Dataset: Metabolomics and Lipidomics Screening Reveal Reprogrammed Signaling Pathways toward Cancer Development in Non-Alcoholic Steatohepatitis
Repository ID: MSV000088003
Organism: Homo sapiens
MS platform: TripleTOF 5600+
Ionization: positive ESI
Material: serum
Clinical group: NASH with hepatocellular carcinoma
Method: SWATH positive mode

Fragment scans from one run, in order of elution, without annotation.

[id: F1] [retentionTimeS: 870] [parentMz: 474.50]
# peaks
- 121.102 | 126
- 135.118 | 100
- 147.118 | 93
- 149.134 | 173
- 159.119 | 91
- 161.133 | 196
- 163.149 | 159
- 173.131 | 86
- 175.151 | 115
- 201.164 | 102
- 215.180 | 226
- 271.243 | 999
- 272.245 | 162
- 289.250 | 163
- 341.017 | 206
- 425.134 | 110
- 429.089 | 208
- 445.125 | 235
- 446.124 | 115
- 447.111 | 102
- 456.328 | 131
- 465.280 | 181
//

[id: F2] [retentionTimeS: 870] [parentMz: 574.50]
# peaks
- 131.070 | 134
- 303.172 | 231
- 468.250 | 112
- 541.394 | 203
- 552.370 | 113
- 555.379 | 179
- 557.312 | 143
- 558.425 | 542
- 559.205 | 999
- 559.302 | 113
- 560.204 | 405
- 561.203 | 218
- 562.342 | 117
- 563.377 | 161
- 564.221 | 135
- 565.236 | 112
- 567.313 | 106
- 569.197 | 121
- 569.285 | 130
- 569.346 | 109
- 571.268 | 101
- 572.401 | 333
//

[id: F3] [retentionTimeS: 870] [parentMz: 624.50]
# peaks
- 221.084 | 254
- 281.052 | 210
- 355.069 | 741
- 356.068 | 261
- 357.071 | 213
- 559.201 | 385
- 601.304 | 271
- 605.262 | 174
- 606.284 | 195
- 606.343 | 180
- 607.312 | 282
- 609.332 | 174
- 610.184 | 999
- 611.184 | 568
- 612.188 | 393
- 613.189 | 275
- 613.318 | 243
- 613.396 | 171
- 614.176 | 166
- 615.325 | 316
- 617.244 | 192
- 617.310 | 166
//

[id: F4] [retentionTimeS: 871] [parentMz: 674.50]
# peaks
- 165.165 | 97
- 189.165 | 87
- 207.173 | 125
- 285.191 | 393
- 302.216 | 999
- 303.218 | 267
- 337.238 | 80
- 341.021 | 83
- 353.211 | 72
- 409.164 | 145
- 425.137 | 220
- 426.140 | 72
- 429.099 | 95
- 543.228 | 99
- 651.348 | 191
- 655.359 | 80
- 658.411 | 80
- 662.329 | 86
- 664.279 | 81
- 665.405 | 81
- 666.316 | 124
- 670.422 | 98
//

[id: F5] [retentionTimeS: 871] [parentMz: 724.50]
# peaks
- 387.181 | 143
- 404.215 | 88
- 409.164 | 999
- 410.166 | 323
- 425.138 | 977
- 426.140 | 238
- 427.141 | 99
- 559.210 | 111
- 701.376 | 88
- 701.471 | 51
- 702.318 | 108
- 703.210 | 62
- 703.338 | 103
- 704.336 | 51
- 705.339 | 96
- 707.337 | 73
- 712.326 | 51
- 716.352 | 60
- 717.234 | 89
- 717.344 | 52
- 720.418 | 52
- 721.357 | 82
//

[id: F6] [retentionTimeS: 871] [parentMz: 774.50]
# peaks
- 120.081 | 62
- 136.077 | 31
- 147.074 | 23
- 267.125 | 41
- 387.183 | 536
- 388.186 | 164
- 389.191 | 38
- 404.209 | 312
- 405.214 | 97
- 409.164 | 999
- 410.167 | 332
- 411.167 | 36
- 416.216 | 38
- 425.136 | 144
- 559.212 | 26
- 754.417 | 27
- 759.241 | 29
- 760.214 | 31
- 760.473 | 28
- 762.357 | 24
- 763.425 | 39
- 769.437 | 23
//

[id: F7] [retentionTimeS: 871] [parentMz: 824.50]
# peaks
- 120.081 | 28
- 416.211 | 23
- 425.137 | 999
- 426.143 | 572
- 427.139 | 122
- 428.140 | 23
- 811.311 | 32
//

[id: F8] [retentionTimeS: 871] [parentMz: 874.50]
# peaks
- 86.098 | 257
- 120.082 | 788
- 136.077 | 594
- 147.078 | 285
- 248.128 | 375
- 270.147 | 207
- 398.201 | 317
- 409.161 | 273
- 416.216 | 999
- 417.214 | 208
- 425.136 | 321
- 556.274 | 234
- 627.310 | 266
- 684.333 | 264
- 702.338 | 582
- 703.346 | 207
- 798.403 | 239
- 815.413 | 324
- 852.488 | 279
- 854.464 | 239
- 855.452 | 244
- 871.993 | 298
//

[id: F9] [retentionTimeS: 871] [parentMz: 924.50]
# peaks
- 86.098 | 222
- 120.082 | 642
- 136.078 | 447
- 147.078 | 278
- 248.124 | 424
- 288.155 | 281
- 398.197 | 257
- 416.217 | 999
- 417.221 | 208
- 425.137 | 332
- 556.276 | 190
- 684.325 | 224
- 702.342 | 508
- 703.339 | 259
- 815.428 | 186
- 909.315 | 203
- 916.930 | 228
- 919.800 | 280
- 919.988 | 418
- 922.031 | 220
- 922.192 | 273
- 922.481 | 220
//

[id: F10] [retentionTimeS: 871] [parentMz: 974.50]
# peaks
- 120.083 | 301
- 136.078 | 284
- 147.078 | 195
- 248.129 | 312
- 288.160 | 221
- 398.205 | 223
- 416.218 | 999
- 417.220 | 200
- 556.278 | 168
- 645.321 | 199
- 684.339 | 184
- 702.344 | 463
- 703.347 | 185
- 944.476 | 173
- 968.312 | 203
- 968.700 | 212
- 968.979 | 157
- 970.988 | 586
- 971.199 | 213
- 971.962 | 197
- 972.221 | 163
- 972.324 | 167
//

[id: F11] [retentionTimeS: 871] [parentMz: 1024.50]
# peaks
- 120.081 | 274
- 136.076 | 234
- 147.077 | 221
- 248.126 | 313
- 288.155 | 270
- 398.205 | 243
- 416.217 | 999
- 417.218 | 278
- 544.277 | 151
- 556.280 | 136
- 645.324 | 179
- 684.332 | 136
- 702.343 | 521
- 703.349 | 182
- 815.431 | 182
- 816.419 | 149
- 944.477 | 159
- 1009.555 | 125
- 1020.831 | 139
- 1022.139 | 139
- 1022.785 | 139
- 1022.940 | 148
//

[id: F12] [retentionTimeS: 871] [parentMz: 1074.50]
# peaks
- 120.078 | 173
- 136.075 | 133
- 147.077 | 224
- 248.124 | 265
- 270.144 | 133
- 288.156 | 270
- 398.202 | 202
- 416.213 | 999
- 417.215 | 277
- 544.267 | 137
- 556.271 | 167
- 645.317 | 157
- 684.323 | 190
- 702.335 | 475
- 703.339 | 152
- 815.427 | 157
- 816.416 | 133
- 944.456 | 159
//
